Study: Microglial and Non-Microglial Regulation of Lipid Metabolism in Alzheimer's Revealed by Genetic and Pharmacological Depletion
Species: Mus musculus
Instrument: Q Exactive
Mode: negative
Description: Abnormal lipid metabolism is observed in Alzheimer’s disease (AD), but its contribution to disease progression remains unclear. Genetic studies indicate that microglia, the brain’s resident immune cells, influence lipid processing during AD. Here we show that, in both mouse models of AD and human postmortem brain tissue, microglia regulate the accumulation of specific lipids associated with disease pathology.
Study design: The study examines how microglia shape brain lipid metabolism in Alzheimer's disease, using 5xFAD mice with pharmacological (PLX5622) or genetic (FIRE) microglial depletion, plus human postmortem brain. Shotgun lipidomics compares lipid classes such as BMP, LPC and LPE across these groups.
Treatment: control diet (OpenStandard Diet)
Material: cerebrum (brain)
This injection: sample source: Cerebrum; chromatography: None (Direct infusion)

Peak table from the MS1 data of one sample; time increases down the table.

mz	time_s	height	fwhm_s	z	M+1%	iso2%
650.940	159	4.4e4	2	-	-	-
776.434	159	4.3e4	2	2	82	-
790.936	159	4.2e4	6	-	-	-
826.431	159	4.1e4	2	-	-	-
793.435	159	4.0e4	6	-	-	-
868.947	159	3.8e4	3	-	-	-
658.936	159	3.6e4	3	-	-	-
590.949	159	3.6e4	6	-	-	-
710.444	159	3.6e4	3	-	-	-
817.932	159	3.4e4	6	-	-	-
676.440	159	3.4e4	2	-	-	-
800.930	159	3.4e4	6	-	-	-
660.551	159	3.2e4	6	-	-	-
626.443	159	3.0e4	3	-	-	-
641.946	159	3.0e4	6	-	-	-
661.544	159	3.0e4	6	-	-	-
780.948	159	3.0e4	3	-	-	-
890.928	159	2.8e4	2	-	-	-
627.450	159	2.7e4	6	-	-	-
591.949	159	2.7e4	2	-	-	-
850.927	159	2.6e4	2	-	-	-
794.947	159	2.6e4	8	-	-	-
734.939	159	2.6e4	3	-	-	-
643.552	159	2.6e4	2	-	-	-
600.944	159	2.5e4	2	-	-	-
640.946	159	2.5e4	6	-	-	-
904.945	159	2.4e4	7	-	-	-
760.440	159	2.3e4	6	-	-	-
657.532	159	2.3e4	2	-	-	-
867.928	159	2.2e4	5	-	-	-
552.271	159	2.1e4	7	-	-	-
893.426	159	2.1e4	5	-	-	-
996.971	159	2.1e4	5	-	-	-
962.970	159	2.0e4	12	-	-	-
833.928	159	1.9e4	10	-	-	-
986.933	159	1.8e4	2	-	-	-
602.507	159	1.8e4	6	-	-	-
759.432	159	1.8e4	2	-	-	-
570.617	159	1.7e4	8	-	-	-
768.954	159	1.6e4	6	-	-	-
630.958	159	1.6e4	15	-	-	-
740.939	159	1.6e4	3	-	-	-
824.958	159	1.5e4	3	-	-	-
659.445	159	1.4e4	3	-	-	-
572.614	159	1.4e4	4	-	-	-
892.422	159	1.4e4	2	-	-	-
659.383	159	1.4e4	4	-	-	-
621.353	159	1.4e4	3	-	-	-
557.380	159	1.4e4	4	-	-	-
874.954	159	1.2e4	10	-	-	-
723.494	162	5.1e4	2	-	-	-
749.491	162	5.0e4	3	1	73	-
736.483	162	5.0e4	3	-	-	-
840.561	162	4.8e4	2	-	-	-
860.589	162	4.4e4	2	-	-	-
907.634	162	4.0e4	2	-	-	-
761.993	162	3.6e4	2	-	-	-
760.484	162	3.4e4	2	-	-	-
861.546	162	3.2e4	2	-	-	-
748.985	162	3.1e4	2	-	-	-
747.977	162	2.8e4	2	-	-	-
864.565	162	2.7e4	3	-	-	-
833.550	162	2.6e4	2	-	-	-
815.561	162	2.6e4	3	-	-	-
723.977	162	2.4e4	3	2	138	-
773.490	162	2.4e4	3	-	-	-
798.534	162	2.3e4	3	-	-	-
626.444	162	1.9e4	3	-	-	-
730.544	162	1.6e4	3	-	-	-
843.591	162	1.5e4	3	-	-	-
552.191	162	1.4e4	6	-	-	-
940.946	162	1.3e4	5	-	-	-
644.957	162	1.2e4	3	-	-	-
551.953	162	1.2e4	2	-	-	-
819.514	162	1.1e4	10	-	-	-
610.955	162	1.1e4	7	-	-	-
982.861	162	1.1e4	5	-	-	-
793.498	162	1.0e4	3	-	-	-
908.940	162	9.3e3	3	-	-	-
747.495	165	1.3e4	8	-	-	-
958.937	165	1.1e4	9	-	-	-
791.936	165	1.1e4	7	-	-	-
927.933	165	1.1e4	3	-	-	-
812.577	165	9.0e3	6	-	-	-
812.540	165	5.2e4	3	1	49	-
860.589	165	3.7e4	3	-	-	-
780.516	165	3.5e4	3	-	-	-
747.476	165	2.6e4	3	-	-	-
802.512	165	2.4e4	3	-	-	-
727.544	165	2.3e4	3	-	-	-
834.484	165	1.8e4	7	-	-	-
784.984	165	1.8e4	5	-	-	-
568.620	165	1.8e4	7	-	-	-
558.591	165	1.6e4	9	-	-	-
632.327	165	1.4e4	9	-	-	-
902.635	165	1.3e4	5	-	-	-
588.301	165	1.2e4	10	-	-	-
870.619	165	1.1e4	5	-	-	-
593.406	165	1.1e4	7	-	-	-
883.923	165	9.9e3	8	-	-	-
758.371	165	8.7e3	6	-	-	-
582.643	165	8.7e3	5	-	-	-
840.952	165	7.7e3	5	-	-	-
807.547	166	3.0e4	3	-	-	-
860.635	166	2.9e4	3	-	-	-
892.614	166	2.9e4	3	-	-	-
772.985	166	2.6e4	3	-	-	-
661.543	166	2.0e4	7	-	-	-
880.607	166	1.6e4	6	-	-	-
691.943	166	1.5e4	7	-	-	-
874.604	166	1.5e4	5	-	-	-
907.531	166	1.2e4	6	-	-	-
601.950	166	1.2e4	4	-	-	-
914.580	166	8.9e3	4	-	-	-
558.331	166	8.1e3	4	-	-	-
769.391	166	7.9e3	4	-	-	-
759.977	166	1.1e4	3	-	-	-
983.915	166	8.9e3	4	-	-	-
959.921	167	8.5e3	6	-	-	-
817.932	167	1.2e4	5	-	-	-
587.498	167	9.0e3	9	-	-	-
700.414	167	8.3e3	6	-	-	-
601.258	168	1.0e4	6	-	-	-
737.394	168	8.8e3	5	-	-	-
858.468	168	8.4e3	9	-	-	-
872.838	169	1.0e4	7	-	-	-
786.390	169	1.0e4	8	-	-	-
615.521	169	1.0e4	3	-	-	-
908.940	169	8.8e3	6	-	-	-
597.426	169	8.1e3	3	-	-	-
714.468	169	7.3e3	3	-	-	-
893.427	170	1.3e4	4	-	-	-
627.451	170	9.9e3	3	-	-	-
961.935	170	9.5e3	4	-	-	-
896.978	170	9.1e3	6	-	-	-
774.961	170	8.6e3	4	-	-	-
792.951	170	8.6e3	10	-	-	-
656.940	170	7.1e3	7	-	-	-
848.495	172	8.3e3	4	-	-	-
591.460	172	7.4e3	5	-	-	-
781.531	173	3.0e4	15	-	-	-
850.548	173	2.5e4	34	-	-	-
892.945	173	1.8e4	6	-	-	-
890.948	173	1.4e4	14	-	-	-
571.108	173	1.2e4	3	-	-	-
834.566	174	3.1e4	15	-	-	-
786.562	174	3.0e4	12	1	48	-
727.544	174	2.9e4	8	-	-	-
803.560	174	2.1e4	5	-	-	-
782.493	174	2.1e4	8	-	-	-
641.946	174	2.0e4	6	-	-	-
870.619	174	1.7e4	11	-	-	-
818.579	174	1.7e4	10	-	-	-
722.969	174	1.7e4	10	-	-	-
740.007	174	1.6e4	10	-	-	-
925.922	175	5.1e4	13	-	-	-
834.618	175	4.8e4	7	-	-	-
858.924	175	4.8e4	26	2	55	-
575.945	175	4.7e4	14	-	-	-
975.917	175	4.5e4	7	-	-	-
804.514	175	4.1e4	11	-	-	-
626.948	175	4.1e4	9	-	-	-
806.495	175	3.9e4	11	1	62	-
802.512	175	3.6e4	7	-	-	-
708.934	175	3.5e4	6	-	-	-
776.557	175	3.4e4	7	-	-	-
650.400	175	3.3e4	7	-	-	-
700.937	175	3.0e4	7	-	-	-
700.525	175	2.9e4	7	-	-	-
792.542	175	2.9e4	6	-	-	-
634.334	175	2.8e4	4	-	-	-
650.941	175	2.5e4	20	-	-	-
850.927	175	2.5e4	4	-	-	-
986.930	175	2.4e4	5	-	-	-
911.555	175	2.4e4	12	-	-	-
902.635	175	2.2e4	7	1	65	-
908.637	175	2.2e4	7	-	-	-
746.484	175	2.2e4	3	-	-	-
768.390	175	2.2e4	33	-	-	-
863.654	175	2.1e4	8	-	-	-
734.969	175	2.1e4	12	-	-	-
817.932	175	2.1e4	8	-	-	-
976.420	175	2.1e4	8	-	-	-
636.231	175	2.1e4	6	-	-	-
836.576	175	2.0e4	12	-	-	-
630.265	175	2.0e4	4	-	-	-
974.913	175	2.0e4	5	-	-	-
712.483	175	2.0e4	8	-	-	-
629.372	175	2.0e4	13	-	-	-
760.439	175	2.0e4	5	-	-	-
729.541	175	2.0e4	5	-	-	-
784.505	175	1.9e4	10	-	-	-
959.420	175	1.8e4	9	-	-	-
737.440	175	1.8e4	4	-	-	-
770.950	175	1.7e4	8	-	-	-
665.349	175	1.7e4	8	-	-	-
683.468	175	1.6e4	4	-	-	-
645.446	175	1.4e4	5	-	-	-
609.286	175	5.0e4	4	-	-	-
764.520	175	4.9e4	8	-	-	-
584.949	175	4.1e4	3	-	-	-
749.529	175	3.5e4	11	-	-	-
560.452	175	3.3e4	17	-	-	-
634.946	175	3.3e4	3	-	-	-
800.541	175	3.3e4	11	-	-	-
711.364	175	3.2e4	10	-	-	-
776.434	175	3.1e4	7	-	-	-
934.939	175	2.9e4	7	-	-	-
856.927	175	2.7e4	7	-	-	-
603.249	175	2.6e4	9	-	-	-
943.800	175	2.4e4	10	-	-	-
678.401	175	2.3e4	6	2	63	-
798.481	175	2.3e4	7	-	-	-
689.458	175	2.3e4	4	-	-	-
907.530	175	2.1e4	11	-	-	-
877.623	175	2.0e4	36	-	-	-
943.504	175	1.9e4	14	-	-	-
771.529	175	1.9e4	7	-	-	-
861.638	175	1.9e4	7	-	-	-
769.391	175	1.8e4	6	-	-	-
971.939	175	1.7e4	16	-	-	-
927.933	175	1.6e4	16	-	-	-
889.559	175	1.6e4	5	-	-	-
665.593	175	1.6e4	5	-	-	-
793.500	175	1.5e4	7	-	-	-
902.600	175	1.5e4	3	-	-	-
991.913	176	3.3e4	10	-	-	-
968.940	176	3.3e4	11	-	-	-
892.643	176	2.9e4	7	-	-	-
673.551	176	2.6e4	20	-	-	-
893.487	176	2.5e4	8	-	-	-
778.572	176	2.5e4	8	1	77	-
784.985	176	2.5e4	32	2	69	-
603.321	176	2.4e4	13	-	-	-
913.577	176	2.3e4	10	-	-	-
733.484	176	2.2e4	8	-	-	-
796.510	176	2.1e4	4	-	-	-
962.970	176	2.0e4	5	-	-	-
920.921	176	2.0e4	5	-	-	-
766.513	176	1.9e4	12	-	-	-
617.401	176	1.9e4	50	-	-	-
684.942	176	1.9e4	20	-	-	-
740.939	176	1.8e4	9	-	-	-
629.489	176	1.8e4	8	-	-	-
757.382	176	1.8e4	10	-	-	-
792.527	176	1.7e4	6	-	-	-
714.468	176	1.6e4	5	-	-	-
594.238	176	1.3e4	3	-	-	-
644.555	176	1.2e4	4	-	-	-
780.527	176	4.1e4	7	-	-	-
723.475	176	3.3e4	6	-	-	-
676.440	176	3.1e4	5	-	-	-
734.468	176	2.4e4	18	-	-	-
658.937	176	2.4e4	9	-	-	-
851.524	176	1.8e4	8	-	-	-
860.540	176	1.8e4	5	-	-	-
909.926	176	1.8e4	7	-	-	-
620.416	177	4.3e4	11	2	49	-
743.438	177	2.9e4	13	-	-	-
574.954	177	2.1e4	16	-	-	-
626.443	177	2.1e4	12	-	-	-
728.510	177	2.0e4	26	-	-	-
759.475	177	1.9e4	6	-	-	-
833.927	177	1.9e4	8	-	-	-
770.526	177	3.7e4	7	-	-	-
724.447	177	2.4e4	11	2	83	-
759.432	177	2.1e4	7	-	-	-
809.430	177	2.0e4	7	2	127	-
685.514	177	1.6e4	10	-	-	-
746.969	177	1.4e4	5	-	-	-
926.423	178	2.1e4	11	-	-	-
908.940	178	1.9e4	6	-	-	-
551.953	178	1.9e4	9	-	-	-
593.406	178	1.7e4	6	-	-	-
644.957	178	1.4e4	7	-	-	-
585.450	178	1.3e4	5	-	-	-
679.074	178	1.2e4	6	-	-	-
862.650	178	4.4e4	7	-	-	-
866.500	178	3.7e4	12	-	-	-
766.393	178	3.7e4	8	-	-	-
765.564	178	3.6e4	11	-	-	-
797.546	178	3.5e4	8	-	-	-
876.584	178	3.2e4	7	-	-	-
874.604	178	3.1e4	11	-	-	-
844.604	178	3.0e4	7	-	-	-
821.514	178	3.0e4	7	-	-	-
793.434	178	3.0e4	13	-	-	-
660.445	178	2.9e4	7	-	-	-
841.924	178	2.6e4	8	-	-	-
795.514	178	2.6e4	8	-	-	-
893.617	178	2.6e4	8	-	-	-
598.494	178	2.5e4	14	-	-	-
573.375	178	2.5e4	8	-	-	-
826.431	178	2.3e4	12	-	-	-
678.401	178	2.2e4	7	-	-	-
649.277	178	2.1e4	10	-	-	-
683.499	178	2.1e4	7	-	-	-
601.257	178	2.1e4	7	-	-	-
794.565	178	2.0e4	6	-	-	-
641.946	178	1.9e4	4	-	-	-
661.427	178	1.6e4	5	-	-	-
922.918	178	1.6e4	5	-	-	-
679.503	178	1.6e4	4	-	-	-
872.838	178	1.6e4	6	-	-	-
847.641	178	1.6e4	18	-	-	-
624.298	178	1.5e4	5	-	-	-
804.536	178	1.5e4	6	-	-	-
858.619	178	1.5e4	5	-	-	-
840.931	178	1.3e4	10	-	-	-
653.305	178	1.2e4	5	-	-	-
664.345	179	5.1e4	8	-	-	-
942.922	179	5.0e4	32	-	-	-
728.008	179	4.9e4	5	-	-	-
610.279	179	4.6e4	7	-	-	-
725.993	179	3.8e4	7	-	-	-
576.446	179	3.6e4	7	-	-	-
676.945	179	3.5e4	3	-	-	-
891.920	179	3.3e4	4	-	-	-
833.549	179	3.3e4	12	1	52	-
726.438	179	3.1e4	8	2	136	-
854.494	179	2.9e4	8	-	-	-
845.643	179	2.9e4	12	-	-	-
660.551	179	2.8e4	13	-	-	-
713.491	179	2.8e4	10	2	86	-
798.534	179	2.8e4	13	-	-	-
553.184	179	2.7e4	7	-	-	-
724.498	179	2.6e4	7	-	-	-
770.503	179	2.3e4	12	-	-	-
857.465	179	2.1e4	28	-	-	-
838.538	179	2.0e4	14	-	-	-
629.372	179	2.0e4	13	-	-	-
957.785	179	1.8e4	9	-	-	-
860.523	179	1.7e4	6	-	-	-
874.954	179	1.7e4	5	-	-	-
696.477	179	1.3e4	3	-	-	-
760.985	179	4.6e4	10	-	-	-
736.390	179	3.6e4	13	-	-	-
909.422	179	2.8e4	13	-	-	-
812.577	179	2.4e4	11	-	-	-
801.544	179	1.7e4	9	-	-	-
824.496	179	1.5e4	4	-	-	-
850.927	179	1.3e4	4	-	-	-
574.312	181	1.5e4	6	-	-	-
638.293	182	3.0e4	11	-	-	-
647.462	182	2.0e4	4	-	-	-
779.575	182	1.8e4	5	-	-	-
830.530	182	1.8e4	14	-	-	-
691.943	182	1.8e4	9	-	-	-
774.496	182	1.6e4	8	-	-	-
892.946	182	1.6e4	6	-	-	-
800.930	182	1.4e4	4	-	-	-
836.617	182	1.2e4	3	-	-	-
723.454	183	4.1e4	3	-	-	-
770.526	183	3.5e4	3	-	-	-
667.942	183	3.4e4	10	-	-	-
610.449	183	3.2e4	14	-	-	-
821.542	183	3.2e4	9	-	-	-
941.916	183	3.0e4	11	-	-	-
601.513	183	2.5e4	4	-	-	-
845.562	183	2.3e4	7	-	-	-
645.432	183	2.3e4	13	-	-	-
889.558	183	1.5e4	3	-	-	-
792.527	183	1.4e4	3	-	-	-
771.390	183	1.3e4	4	-	-	-
636.230	183	2.0e4	5	-	-	-
666.342	183	1.9e4	6	-	-	-
759.977	183	1.8e4	13	-	-	-
723.514	185	1.5e4	19	-	-	-
751.000	185	4.9e4	17	-	-	-
600.254	185	4.4e4	24	1	28	-
593.448	185	3.4e4	17	-	-	-
892.484	185	3.1e4	14	-	-	-
710.467	185	2.4e4	4	-	-	-
712.438	185	2.3e4	10	-	-	-
767.935	185	2.0e4	3	-	-	-
630.264	185	1.9e4	15	-	-	-
611.283	185	1.8e4	17	-	-	-
940.826	185	1.8e4	33	-	-	-
845.607	185	1.7e4	8	-	-	-
782.531	185	1.7e4	5	-	-	-
757.382	185	1.5e4	2	-	-	-
620.918	185	1.4e4	2	-	-	-
582.435	185	1.3e4	7	-	-	-
594.238	185	1.3e4	8	-	-	-
827.516	186	2.7e4	26	-	-	-
741.377	186	2.4e4	18	-	-	-
785.488	186	2.2e4	7	-	-	-
759.475	186	2.0e4	6	-	-	-
803.516	186	1.9e4	23	-	-	-
768.954	186	1.8e4	9	-	-	-
557.380	186	1.8e4	33	-	-	-
625.292	186	1.7e4	4	-	-	-
796.985	186	1.6e4	9	-	-	-
817.932	186	1.4e4	5	-	-	-
743.540	187	1.7e4	36	-	-	-
890.929	187	2.5e4	25	-	-	-
641.945	187	1.6e4	5	-	-	-
634.946	188	3.1e4	13	-	-	-
809.429	188	2.2e4	13	-	-	-
739.505	188	3.6e4	5	2	51	-
